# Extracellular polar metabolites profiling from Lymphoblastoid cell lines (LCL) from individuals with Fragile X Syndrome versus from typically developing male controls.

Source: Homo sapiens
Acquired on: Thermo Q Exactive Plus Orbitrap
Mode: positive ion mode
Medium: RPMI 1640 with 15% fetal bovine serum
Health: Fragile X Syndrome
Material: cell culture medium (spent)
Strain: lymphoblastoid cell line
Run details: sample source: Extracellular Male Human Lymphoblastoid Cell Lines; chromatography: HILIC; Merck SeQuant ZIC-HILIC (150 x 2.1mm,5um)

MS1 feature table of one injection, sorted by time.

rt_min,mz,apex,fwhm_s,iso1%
15.17,185.165,2.6e4,22,-
15.17,185.128,2.5e4,34,-
15.19,124.004,2.3e4,15,-
15.19,107.086,2.3e4,10,-
15.22,121.101,2.6e4,13,-
15.22,237.196,2.6e4,12,-
15.22,188.005,2.5e4,16,-
15.22,244.190,2.2e4,13,-
15.24,124.041,2.0e5,10,-
15.24,198.124,3.1e4,13,-
15.24,158.092,2.8e4,10,-
15.24,123.092,2.5e4,37,-
15.24,181.014,2.5e4,20,-
15.24,251.200,2.3e4,15,-
15.26,147.055,3.1e4,10,-
15.26,121.040,2.9e4,26,-
15.26,199.169,2.8e4,22,-
15.26,75.103,2.8e4,126,-
15.26,219.983,2.1e4,7,-
15.26,211.133,1.9e4,19,-
15.29,130.154,5.4e4,85,-
15.29,232.169,3.0e4,72,-
15.29,163.098,2.5e4,10,-
15.31,130.155,5.4e4,12,-
15.31,236.164,3.0e4,18,-
15.31,212.084,2.6e4,51,-
15.31,164.128,2.6e4,25,-
15.31,84.064,2.3e4,10,-
15.31,142.097,2.3e4,15,-
15.31,156.150,2.1e4,10,-
15.34,74.095,9.7e4,29,-
15.34,170.092,3.2e4,15,-
15.34,167.154,3.0e4,73,-
15.34,279.101,2.9e4,53,-
15.34,120.102,2.7e4,19,-
15.36,686.199,3.7e4,50,-
15.36,190.050,2.9e4,15,-
15.36,192.102,2.7e4,22,-
15.36,127.074,2.6e4,22,-
15.39,124.041,2.0e5,7,-
15.39,221.074,2.8e4,35,-
15.39,201.160,2.7e4,22,-
15.39,175.131,2.1e4,12,-
15.41,213.947,3.3e4,145,-
15.41,187.945,2.8e4,15,-
15.41,185.117,2.3e4,37,-
15.44,198.112,3.2e4,57,-
15.44,184.169,3.2e4,25,-
15.46,151.600,3.1e4,19,-
15.46,243.913,2.5e4,25,-
15.48,179.091,3.5e4,37,-
15.48,610.183,3.1e4,22,-
15.48,165.051,2.9e4,67,-
15.48,186.185,2.4e4,10,-
15.51,124.041,2.0e5,13,-
15.51,158.081,3.3e4,108,-
15.51,206.139,3.2e4,60,-
15.51,132.089,2.7e4,15,-
15.51,284.926,2.3e4,16,-
15.51,107.049,2.3e4,6,-
15.51,195.113,2.0e4,15,-
15.53,150.112,3.1e4,69,-
15.53,183.101,2.6e4,23,-
15.53,137.107,2.2e4,9,-
15.53,227.164,2.1e4,6,-
15.56,168.102,3.7e4,119,-
15.56,179.126,3.6e4,23,-
15.56,206.067,3.3e4,60,-
15.56,185.128,2.9e4,7,-
15.56,188.107,2.7e4,10,-
15.58,134.060,3.0e4,19,-
15.58,71.069,2.9e4,37,-
15.58,143.048,2.8e4,92,-
15.58,165.070,2.5e4,31,-
15.61,227.200,2.9e4,16,-
15.61,373.321,2.7e4,60,-
15.61,194.154,2.3e4,66,-
15.61,136.112,2.3e4,18,-
15.63,108.057,3.0e4,42,-
15.63,138.103,2.8e4,25,-
15.65,130.154,5.8e4,29,-
15.68,132.166,3.4e4,61,-
15.68,211.133,2.4e4,9,-
15.68,198.962,2.2e4,22,-
15.70,84.064,3.3e4,19,-
15.70,198.124,2.9e4,23,-
15.70,168.025,2.6e4,15,-
15.70,119.090,2.6e4,12,-
15.73,219.989,3.5e4,161,-
15.73,237.163,3.3e4,28,-
15.73,124.004,3.2e4,37,-
15.73,201.160,2.6e4,20,-
15.73,147.055,2.3e4,15,-
15.75,154.097,3.0e4,64,-
15.75,610.183,2.7e4,13,-
15.75,121.040,2.6e4,7,-
15.75,192.102,2.4e4,12,-
15.75,171.157,2.3e4,32,-
15.78,142.097,2.7e4,31,-
15.80,170.092,3.5e4,31,-
15.80,94.045,3.3e4,22,-
15.80,286.958,2.8e4,18,-
15.80,226.180,2.3e4,15,-
15.80,188.005,2.2e4,9,-
15.83,104.082,5.4e4,40,-
15.83,196.064,3.3e4,121,-
15.83,284.961,2.8e4,15,-
15.83,190.050,2.6e4,28,-
15.83,241.216,2.5e4,22,-
15.83,121.101,2.4e4,32,-
15.85,203.052,3.3e4,28,-
15.87,130.154,5.3e4,34,-
15.87,184.169,3.0e4,34,-
15.87,239.127,2.9e4,15,-
15.87,236.149,2.6e4,20,-
15.87,127.050,2.3e4,10,-
15.90,74.102,4.0e4,12,-
15.90,188.092,2.6e4,22,-
15.90,105.070,2.6e4,26,-
15.90,154.107,2.4e4,15,-
15.92,374.903,3.5e4,108,-
15.92,155.081,3.0e4,25,-
15.92,186.196,2.5e4,42,-
15.92,181.133,2.2e4,13,-
15.92,360.180,2.2e4,10,-
15.95,88.079,4.2e4,31,-
15.95,108.058,4.0e4,29,-
15.95,165.051,3.4e4,38,-
15.95,172.146,2.8e4,7,-
15.95,89.073,2.6e4,18,-
15.95,134.060,2.4e4,28,-
15.95,206.154,2.2e4,15,-
16.00,206.067,3.1e4,16,-
16.00,227.164,2.4e4,18,-
16.02,244.190,2.5e4,28,-
16.02,84.012,2.4e4,18,-
16.04,178.107,3.1e4,127,-
16.04,131.129,2.7e4,20,-
16.04,110.097,2.7e4,13,-
16.07,220.169,2.8e4,12,-
16.07,216.123,2.1e4,9,-
16.09,120.102,2.8e4,29,-
16.09,132.089,2.6e4,25,-
16.14,212.913,3.8e4,110,-
16.14,142.097,3.2e4,20,-
16.14,610.182,2.9e4,12,-
16.14,286.957,2.8e4,10,-
16.14,134.071,2.4e4,37,-
16.14,147.055,2.3e4,10,-
16.14,231.929,1.9e4,13,-
16.17,130.164,5.5e4,59,-
16.17,150.102,2.7e4,19,-
16.17,213.148,2.7e4,38,-
16.17,121.040,2.2e4,7,-
16.22,164.128,2.3e4,7,-
16.24,94.045,3.7e4,15,-
16.24,125.096,2.8e4,15,-
16.29,158.092,2.6e4,15,-
16.34,218.955,2.6e4,35,-
16.39,198.962,3.2e4,28,-
